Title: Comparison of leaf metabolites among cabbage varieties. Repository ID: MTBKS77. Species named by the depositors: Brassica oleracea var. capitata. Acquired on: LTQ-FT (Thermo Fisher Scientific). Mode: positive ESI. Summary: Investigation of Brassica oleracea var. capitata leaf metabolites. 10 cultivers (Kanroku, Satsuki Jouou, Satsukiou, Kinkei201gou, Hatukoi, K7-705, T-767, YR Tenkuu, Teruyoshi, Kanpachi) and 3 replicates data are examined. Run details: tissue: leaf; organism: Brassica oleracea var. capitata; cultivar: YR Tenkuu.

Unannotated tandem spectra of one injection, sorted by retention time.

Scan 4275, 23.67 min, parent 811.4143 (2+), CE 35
```
666.104 | 165
666.841 | 44
679.846 | 389
680.495 | 490
722.685 | 226
723.558 | 54
727.941 | 73
736.364 | 706
737.005 | 1000
788.166 | 291
789.076 | 69
793.208 | 80
794.199 | 69
801.778 | 89
994.465 | 48
1065.512 | 133
1066.493 | 89
1164.544 | 234
1165.493 | 198
1166.504 | 67
1221.545 | 92
1222.640 | 88
```

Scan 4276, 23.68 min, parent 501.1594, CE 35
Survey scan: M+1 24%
```
177.128 | 1000
321.016 | 256
339.116 | 862
```

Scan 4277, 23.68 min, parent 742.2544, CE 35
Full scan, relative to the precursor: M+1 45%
```
321.107 | 250
383.704 | 91
415.298 | 80
501.020 | 1000
515.222 | 160
580.339 | 339
606.263 | 203
610.511 | 70
625.207 | 158
628.672 | 86
642.103 | 132
643.529 | 575
644.540 | 245
646.179 | 810
657.993 | 199
661.846 | 312
672.759 | 567
688.931 | 160
693.741 | 127
698.464 | 95
699.210 | 240
723.872 | 663
```

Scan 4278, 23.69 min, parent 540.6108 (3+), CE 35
```
175.442 | 198
216.124 | 284
268.959 | 389
305.204 | 92
332.753 | 393
394.443 | 102
425.462 | 189
441.199 | 153
445.573 | 264
475.156 | 329
476.437 | 696
478.388 | 468
480.671 | 356
491.495 | 192
494.890 | 659
497.555 | 1000
502.814 | 365
505.763 | 670
529.116 | 172
568.403 | 119
680.189 | 399
736.357 | 821
```

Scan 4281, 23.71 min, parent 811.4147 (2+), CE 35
```
308.284 | 44
666.312 | 214
680.178 | 721
681.062 | 113
722.707 | 164
723.561 | 69
728.066 | 104
736.478 | 634
737.085 | 1000
737.941 | 70
788.288 | 219
788.958 | 59
793.274 | 93
794.156 | 77
995.534 | 57
1065.485 | 77
1066.556 | 79
1164.561 | 162
1165.565 | 211
1166.577 | 56
1221.611 | 45
1222.592 | 86
```

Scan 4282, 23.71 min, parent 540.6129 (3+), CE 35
```
217.618 | 289
287.160 | 424
289.850 | 216
321.225 | 428
323.260 | 531
327.089 | 277
347.124 | 564
370.461 | 256
373.221 | 364
381.163 | 194
395.047 | 240
422.017 | 314
448.199 | 280
454.084 | 169
455.705 | 1000
464.036 | 755
468.722 | 644
522.060 | 313
524.280 | 167
575.907 | 912
673.200 | 151
736.083 | 665
```

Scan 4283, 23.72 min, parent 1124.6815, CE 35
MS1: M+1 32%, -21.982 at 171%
```
994.613 | 82
995.607 | 64
1065.670 | 1000
1066.642 | 922
1105.649 | 240
1106.637 | 252
```

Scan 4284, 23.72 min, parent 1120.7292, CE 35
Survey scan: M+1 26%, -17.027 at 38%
```
415.076 | 165
545.321 | 79
553.922 | 59
651.385 | 191
667.753 | 95
732.429 | 94
758.067 | 65
765.365 | 159
797.117 | 130
824.605 | 145
863.243 | 125
889.912 | 275
944.711 | 158
948.887 | 136
964.623 | 101
990.060 | 1000
994.727 | 105
1007.841 | 84
1010.716 | 177
1076.734 | 133
1093.539 | 322
1094.155 | 184
```

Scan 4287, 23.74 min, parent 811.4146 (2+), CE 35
```
665.750 | 52
666.571 | 107
679.830 | 199
680.552 | 361
722.363 | 51
723.216 | 108
736.687 | 1000
737.538 | 171
787.854 | 70
788.562 | 158
793.501 | 99
801.758 | 43
1065.537 | 57
1066.539 | 49
1164.540 | 131
1165.557 | 116
1221.560 | 60
```

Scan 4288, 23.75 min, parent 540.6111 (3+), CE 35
```
308.370 | 239
310.391 | 205
319.159 | 155
344.337 | 133
369.283 | 195
383.296 | 114
385.455 | 397
390.413 | 126
396.725 | 373
492.835 | 141
495.286 | 215
497.238 | 267
503.673 | 149
506.820 | 337
509.124 | 287
511.034 | 161
512.953 | 372
522.736 | 1000
680.603 | 421
718.083 | 114
736.571 | 659
826.717 | 204
```

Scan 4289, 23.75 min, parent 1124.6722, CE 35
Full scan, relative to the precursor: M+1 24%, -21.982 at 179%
```
994.557 | 71
995.658 | 62
1065.678 | 1000
1066.665 | 975
1095.668 | 40
1105.689 | 242
1106.660 | 240
```

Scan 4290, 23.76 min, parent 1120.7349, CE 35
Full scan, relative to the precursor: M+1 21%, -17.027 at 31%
```
651.402 | 95
667.097 | 44
707.457 | 124
746.030 | 89
778.021 | 191
836.638 | 43
862.517 | 197
863.427 | 77
878.832 | 86
890.252 | 133
897.683 | 77
912.611 | 50
922.449 | 111
948.644 | 96
989.972 | 1000
1007.187 | 312
1048.968 | 99
1093.642 | 371
1103.658 | 61
```

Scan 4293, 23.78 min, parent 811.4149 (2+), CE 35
```
665.792 | 67
666.486 | 79
680.138 | 503
681.070 | 81
722.740 | 122
736.616 | 1000
737.470 | 185
788.143 | 189
789.004 | 61
793.132 | 65
1065.557 | 58
1066.531 | 48
1164.562 | 153
1165.603 | 115
1221.590 | 56
1222.705 | 53
```

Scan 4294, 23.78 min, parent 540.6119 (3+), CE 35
```
287.194 | 52
309.838 | 76
327.439 | 50
329.262 | 106
344.182 | 88
347.229 | 56
378.104 | 139
379.008 | 219
386.920 | 161
483.867 | 264
503.269 | 243
509.601 | 440
512.150 | 255
522.529 | 266
523.292 | 130
585.464 | 124
736.337 | 1000
794.249 | 91
808.469 | 88
```

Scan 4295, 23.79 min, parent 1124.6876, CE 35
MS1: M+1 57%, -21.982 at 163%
```
994.564 | 62
995.608 | 68
1065.679 | 845
1066.652 | 1000
1105.698 | 203
1106.652 | 251
```

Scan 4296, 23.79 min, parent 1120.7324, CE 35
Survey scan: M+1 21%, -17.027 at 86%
```
345.295 | 76
443.195 | 96
560.379 | 76
605.184 | 315
670.641 | 102
765.736 | 83
779.058 | 183
781.369 | 163
784.601 | 245
863.484 | 172
879.394 | 182
890.107 | 152
940.220 | 165
964.448 | 185
976.980 | 175
989.800 | 1000
992.618 | 165
1007.718 | 687
1010.519 | 207
1035.688 | 151
1076.516 | 210
1093.799 | 408
```

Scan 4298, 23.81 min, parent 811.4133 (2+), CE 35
```
666.110 | 107
679.808 | 264
680.473 | 278
722.629 | 118
728.074 | 46
736.581 | 1000
737.472 | 161
788.132 | 189
793.389 | 53
801.756 | 42
1065.560 | 61
1066.549 | 42
1164.595 | 154
1165.570 | 117
1221.536 | 65
1222.565 | 52
```

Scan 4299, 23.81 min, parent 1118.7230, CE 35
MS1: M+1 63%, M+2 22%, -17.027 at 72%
```
486.636 | 1000
896.523 | 456
```

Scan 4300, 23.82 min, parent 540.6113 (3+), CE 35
```
184.373 | 799
292.595 | 285
294.889 | 380
310.133 | 374
377.560 | 399
427.048 | 373
442.813 | 419
464.372 | 152
474.045 | 199
483.023 | 455
486.032 | 455
491.949 | 167
505.008 | 256
505.876 | 204
512.405 | 187
524.364 | 226
555.400 | 292
680.424 | 370
736.403 | 1000
866.686 | 196
949.947 | 352
1137.961 | 476
```

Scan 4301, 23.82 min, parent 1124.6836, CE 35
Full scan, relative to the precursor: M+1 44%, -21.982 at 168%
```
994.646 | 67
995.651 | 60
1037.707 | 45
1038.714 | 41
1065.693 | 1000
1066.638 | 890
1105.724 | 248
1106.630 | 242
```

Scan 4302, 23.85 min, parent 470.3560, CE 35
```
283.117 | 112
290.287 | 114
302.187 | 180
307.207 | 102
310.248 | 202
311.270 | 297
328.705 | 297
340.293 | 95
341.198 | 115
352.014 | 157
367.125 | 168
370.983 | 170
382.338 | 140
382.966 | 96
383.870 | 219
390.194 | 94
423.686 | 235
425.739 | 99
447.098 | 178
452.205 | 1000
453.072 | 109
455.203 | 122
```

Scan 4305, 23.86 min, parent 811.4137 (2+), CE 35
```
666.192 | 150
667.011 | 43
679.779 | 219
680.501 | 533
722.701 | 109
723.456 | 49
728.581 | 52
736.347 | 412
737.007 | 1000
737.890 | 52
788.227 | 247
789.056 | 82
793.285 | 86
793.983 | 92
801.694 | 47
1065.582 | 56
1066.550 | 55
1164.569 | 178
1165.628 | 130
1166.635 | 58
1221.552 | 44
1222.611 | 80
```

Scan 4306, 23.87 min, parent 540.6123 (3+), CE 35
```
202.967 | 147
296.285 | 335
308.538 | 143
309.967 | 119
323.282 | 181
357.333 | 455
375.448 | 166
409.585 | 175
425.117 | 316
442.203 | 384
461.163 | 332
502.333 | 135
509.780 | 1000
521.499 | 113
522.488 | 472
523.113 | 789
525.686 | 119
527.291 | 431
679.612 | 109
736.524 | 661
872.715 | 248
1358.601 | 324
```

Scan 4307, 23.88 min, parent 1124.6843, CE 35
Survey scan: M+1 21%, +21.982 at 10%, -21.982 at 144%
```
994.582 | 75
995.616 | 57
1038.731 | 43
1065.684 | 1000
1066.656 | 908
1105.667 | 241
1106.667 | 235
```

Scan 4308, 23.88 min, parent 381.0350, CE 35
```
312.131 | 445
313.024 | 1000
```

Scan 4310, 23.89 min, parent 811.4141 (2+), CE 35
```
665.790 | 51
666.569 | 90
680.152 | 427
680.986 | 106
722.635 | 104
727.692 | 67
736.663 | 1000
737.499 | 153
788.143 | 152
789.003 | 49
793.483 | 88
801.813 | 51
1065.536 | 60
1164.534 | 142
1165.559 | 97
1221.590 | 67
1222.640 | 53
```

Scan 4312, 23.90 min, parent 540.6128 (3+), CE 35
```
245.126 | 49
268.045 | 85
283.290 | 46
311.150 | 49
327.124 | 134
330.561 | 46
340.459 | 143
341.402 | 67
361.230 | 96
471.728 | 47
493.063 | 49
504.483 | 108
510.480 | 94
523.544 | 155
525.094 | 46
700.749 | 77
736.584 | 1000
800.464 | 109
1037.674 | 46
```

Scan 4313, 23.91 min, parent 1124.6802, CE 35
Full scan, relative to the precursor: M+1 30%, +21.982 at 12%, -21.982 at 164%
```
994.636 | 68
995.685 | 67
1065.655 | 708
1066.621 | 1000
1096.633 | 47
1105.665 | 171
1106.659 | 257
```

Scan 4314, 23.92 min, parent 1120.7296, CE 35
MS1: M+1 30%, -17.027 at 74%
```
562.263 | 201
765.512 | 152
768.525 | 319
777.861 | 108
844.795 | 87
873.378 | 152
875.955 | 182
878.080 | 269
890.424 | 107
894.627 | 149
912.513 | 217
924.063 | 126
932.688 | 90
948.316 | 156
958.373 | 161
970.168 | 155
973.234 | 200
990.024 | 1000
1010.366 | 232
1025.418 | 169
1084.959 | 188
1103.722 | 79
```

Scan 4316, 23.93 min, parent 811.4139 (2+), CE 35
```
665.803 | 50
666.493 | 82
680.142 | 455
681.024 | 138
722.700 | 115
736.721 | 1000
737.534 | 212
787.834 | 71
788.562 | 153
794.117 | 52
801.876 | 64
1065.487 | 64
1066.510 | 55
1164.553 | 145
1165.612 | 119
1166.560 | 59
1221.569 | 42
1222.569 | 77
```

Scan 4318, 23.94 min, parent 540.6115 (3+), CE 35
```
310.364 | 898
327.034 | 165
356.316 | 271
366.180 | 156
375.516 | 227
377.646 | 160
419.402 | 482
421.927 | 146
424.773 | 74
446.027 | 135
449.987 | 192
456.887 | 140
470.253 | 130
475.560 | 330
482.384 | 280
496.599 | 338
513.600 | 406
736.418 | 1000
737.186 | 109
821.359 | 99
994.952 | 165
1065.695 | 215
```

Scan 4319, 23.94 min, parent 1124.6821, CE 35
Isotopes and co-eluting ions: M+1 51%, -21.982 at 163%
```
994.614 | 52
995.678 | 61
1065.607 | 804
1066.623 | 1000
1105.656 | 178
1106.616 | 250
```

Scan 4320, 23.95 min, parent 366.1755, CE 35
```
127.109 | 49
209.124 | 169
231.003 | 187
248.102 | 75
248.949 | 157
269.108 | 360
295.091 | 649
313.041 | 1000
330.814 | 725
348.263 | 104
```

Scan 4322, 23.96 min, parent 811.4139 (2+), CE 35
```
666.102 | 109
680.147 | 450
680.960 | 79
722.705 | 93
736.656 | 1000
737.494 | 210
788.121 | 167
788.928 | 59
793.168 | 51
794.063 | 77
801.840 | 57
1065.500 | 56
1066.531 | 46
1164.581 | 120
1165.591 | 117
1221.558 | 58
1222.610 | 48
```

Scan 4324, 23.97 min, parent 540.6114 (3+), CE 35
```
265.055 | 59
328.673 | 42
398.713 | 42
435.079 | 42
439.081 | 63
442.106 | 97
455.145 | 46
464.272 | 42
468.266 | 40
485.573 | 61
491.150 | 58
495.318 | 79
498.207 | 120
499.283 | 49
509.685 | 359
523.233 | 123
525.905 | 69
583.067 | 47
679.631 | 116
736.654 | 1000
966.651 | 67
```

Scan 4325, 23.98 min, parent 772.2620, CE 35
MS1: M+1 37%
```
335.306 | 43
351.302 | 103
368.966 | 575
451.436 | 109
458.350 | 76
521.898 | 93
530.888 | 1000
610.359 | 51
656.020 | 71
673.958 | 76
692.301 | 54
708.333 | 57
730.789 | 63
735.637 | 74
739.687 | 45
754.135 | 107
```

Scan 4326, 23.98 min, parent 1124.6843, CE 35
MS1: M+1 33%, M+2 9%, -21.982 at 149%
```
994.624 | 69
995.737 | 58
1065.674 | 1000
1066.632 | 883
1095.659 | 43
1105.700 | 206
1106.692 | 237
```

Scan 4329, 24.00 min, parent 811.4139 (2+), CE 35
```
666.117 | 102
679.792 | 162
680.509 | 406
722.739 | 131
736.699 | 1000
737.550 | 226
787.895 | 65
788.665 | 177
793.292 | 51
794.064 | 48
801.816 | 42
1065.502 | 62
1066.511 | 65
1164.545 | 136
1165.564 | 135
1166.629 | 53
1222.561 | 75
```

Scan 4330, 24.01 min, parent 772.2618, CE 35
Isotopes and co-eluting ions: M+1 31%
```
369.157 | 424
530.416 | 131
531.090 | 1000
```

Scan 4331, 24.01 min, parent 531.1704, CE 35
```
175.121 | 108
207.165 | 1000
225.123 | 54
291.066 | 61
350.993 | 194
368.984 | 548
```

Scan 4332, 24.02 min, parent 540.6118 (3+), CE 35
```
190.420 | 226
228.376 | 135
267.130 | 146
309.876 | 190
396.856 | 268
406.102 | 341
443.562 | 262
461.516 | 147
485.174 | 151
496.077 | 139
497.450 | 1000
505.069 | 295
511.319 | 149
512.240 | 169
523.375 | 396
524.309 | 170
525.436 | 471
554.414 | 127
720.542 | 110
736.456 | 327
744.951 | 399
808.209 | 131
```

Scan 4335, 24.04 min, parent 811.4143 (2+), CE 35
```
666.107 | 123
679.826 | 236
680.511 | 328
722.367 | 56
722.985 | 99
736.651 | 1000
737.548 | 141
787.862 | 101
788.556 | 132
793.142 | 79
794.074 | 54
801.826 | 54
1065.490 | 70
1066.550 | 48
1164.542 | 132
1165.589 | 138
1166.575 | 47
1221.573 | 50
1222.618 | 66
```

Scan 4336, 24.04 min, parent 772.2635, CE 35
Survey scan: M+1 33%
```
350.974 | 78
369.087 | 347
530.918 | 1000
```

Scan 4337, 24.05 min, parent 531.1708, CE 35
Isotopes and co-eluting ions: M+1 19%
```
175.092 | 152
207.179 | 1000
351.005 | 253
369.029 | 871
512.996 | 42
```

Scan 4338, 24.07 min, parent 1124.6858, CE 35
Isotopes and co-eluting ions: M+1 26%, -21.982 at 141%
```
994.621 | 71
995.660 | 69
1065.645 | 861
1066.615 | 1000
1095.672 | 41
1105.649 | 197
1106.600 | 266
```

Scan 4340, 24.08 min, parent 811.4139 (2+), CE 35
```
666.052 | 115
680.084 | 472
681.028 | 78
722.676 | 115
736.637 | 1000
737.451 | 185
788.130 | 188
788.953 | 50
793.278 | 84
802.109 | 55
1065.524 | 64
1066.485 | 53
1164.537 | 152
1165.593 | 132
1221.658 | 46
1222.600 | 56
```

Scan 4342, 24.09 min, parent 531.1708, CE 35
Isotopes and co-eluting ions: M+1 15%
```
175.110 | 147
207.103 | 817
351.048 | 317
369.018 | 1000
```

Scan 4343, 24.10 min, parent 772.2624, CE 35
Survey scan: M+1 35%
```
351.191 | 88
368.976 | 384
531.013 | 1000
```

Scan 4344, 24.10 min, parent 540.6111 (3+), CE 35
```
220.529 | 164
249.290 | 180
256.113 | 144
365.316 | 204
377.947 | 295
379.180 | 114
411.210 | 292
476.388 | 484
480.017 | 545
490.105 | 275
491.104 | 263
493.855 | 415
497.038 | 179
504.641 | 314
522.192 | 1000
524.966 | 156
531.802 | 149
557.296 | 156
646.654 | 436
671.182 | 612
718.589 | 397
736.322 | 616
```

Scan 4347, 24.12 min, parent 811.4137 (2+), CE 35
```
666.141 | 163
680.138 | 714
681.088 | 124
722.756 | 176
727.954 | 68
736.329 | 622
736.998 | 1000
737.876 | 71
788.154 | 283
788.922 | 43
793.293 | 79
794.114 | 73
801.757 | 74
995.519 | 42
1065.424 | 70
1066.459 | 71
1164.550 | 133
1165.524 | 212
1166.523 | 47
1221.589 | 104
1222.548 | 102
```

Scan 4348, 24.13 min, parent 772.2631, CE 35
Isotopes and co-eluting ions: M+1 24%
```
351.136 | 57
369.098 | 309
530.953 | 1000
```

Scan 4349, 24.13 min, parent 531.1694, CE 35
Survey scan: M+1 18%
```
175.181 | 132
207.102 | 1000
351.078 | 231
369.030 | 808
513.148 | 42
```

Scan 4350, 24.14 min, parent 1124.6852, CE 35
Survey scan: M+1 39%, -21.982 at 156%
```
994.593 | 72
995.635 | 59
1037.698 | 40
1065.631 | 1000
1066.646 | 820
1105.649 | 219
1106.622 | 216
```

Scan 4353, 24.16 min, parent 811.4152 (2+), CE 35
```
665.825 | 61
666.537 | 68
680.135 | 531
680.988 | 130
722.748 | 125
727.776 | 49
736.637 | 1000
737.432 | 209
788.192 | 183
788.952 | 74
793.123 | 57
793.845 | 62
801.799 | 60
1065.479 | 65
1066.474 | 54
1164.542 | 117
1165.521 | 122
1222.501 | 77
```

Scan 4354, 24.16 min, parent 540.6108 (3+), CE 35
```
262.347 | 569
327.309 | 245
338.185 | 136
365.185 | 438
377.051 | 429
396.440 | 119
413.904 | 154
458.728 | 184
462.450 | 105
464.967 | 406
483.881 | 1000
504.197 | 955
510.069 | 97
522.104 | 119
736.321 | 476
868.641 | 646
898.463 | 528
```

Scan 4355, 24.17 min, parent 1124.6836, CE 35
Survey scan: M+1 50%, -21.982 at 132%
```
994.552 | 69
995.691 | 58
1038.654 | 40
1065.664 | 1000
1066.635 | 903
1105.682 | 227
1106.659 | 237
```

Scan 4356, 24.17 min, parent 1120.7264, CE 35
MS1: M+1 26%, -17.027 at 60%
```
555.065 | 79
651.715 | 78
665.739 | 131
777.828 | 260
784.513 | 262
808.636 | 151
811.605 | 322
878.204 | 496
878.912 | 368
882.251 | 129
889.855 | 273
898.998 | 327
923.625 | 141
931.730 | 283
964.401 | 180
990.041 | 1000
1007.715 | 247
1008.667 | 211
1010.634 | 512
1076.888 | 349
1093.640 | 327
1102.472 | 186
```

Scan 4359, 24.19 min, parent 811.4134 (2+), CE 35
```
666.192 | 134
680.115 | 617
681.010 | 136
722.666 | 177
723.417 | 47
728.080 | 63
736.342 | 600
737.013 | 1000
737.904 | 51
788.174 | 234
788.887 | 57
793.188 | 82
793.877 | 56
801.726 | 60
994.462 | 71
1065.569 | 87
1066.535 | 71
1164.544 | 196
1165.575 | 188
1166.581 | 51
1221.515 | 87
1222.647 | 80
```

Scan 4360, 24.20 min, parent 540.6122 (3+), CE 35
```
279.259 | 109
310.137 | 95
327.258 | 254
366.954 | 206
378.112 | 76
383.362 | 76
406.787 | 783
413.249 | 207
429.572 | 115
434.253 | 96
440.384 | 123
483.396 | 330
491.347 | 1000
512.342 | 355
513.281 | 167
519.320 | 435
522.245 | 61
523.183 | 715
524.163 | 76
736.442 | 489
966.360 | 285
```

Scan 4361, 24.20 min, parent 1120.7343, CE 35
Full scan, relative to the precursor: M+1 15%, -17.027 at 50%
```
556.486 | 210
584.417 | 230
604.563 | 380
765.471 | 377
766.100 | 421
795.959 | 138
801.742 | 564
811.415 | 183
813.202 | 281
878.133 | 736
879.602 | 270
890.105 | 1000
896.799 | 708
948.777 | 171
964.692 | 958
990.050 | 937
994.828 | 202
1001.426 | 316
1007.547 | 918
1010.617 | 430
1077.389 | 190
1093.298 | 505
```

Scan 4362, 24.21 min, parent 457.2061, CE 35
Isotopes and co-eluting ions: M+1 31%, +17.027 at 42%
```
133.091 | 45
191.144 | 295
208.995 | 108
421.201 | 126
438.988 | 1000
```

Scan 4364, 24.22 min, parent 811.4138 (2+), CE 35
```
665.823 | 69
666.600 | 73
680.091 | 503
680.947 | 89
722.612 | 123
727.648 | 44
736.592 | 1000
737.444 | 162
787.835 | 93
788.519 | 126
793.341 | 84
801.725 | 63
994.510 | 45
1065.523 | 71
1066.553 | 40
1164.589 | 166
1165.605 | 105
1221.586 | 69
1222.559 | 52
```

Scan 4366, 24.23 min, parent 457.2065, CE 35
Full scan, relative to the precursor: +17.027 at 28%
```
133.165 | 56
191.175 | 385
208.935 | 145
403.149 | 75
421.044 | 204
438.894 | 1000
```
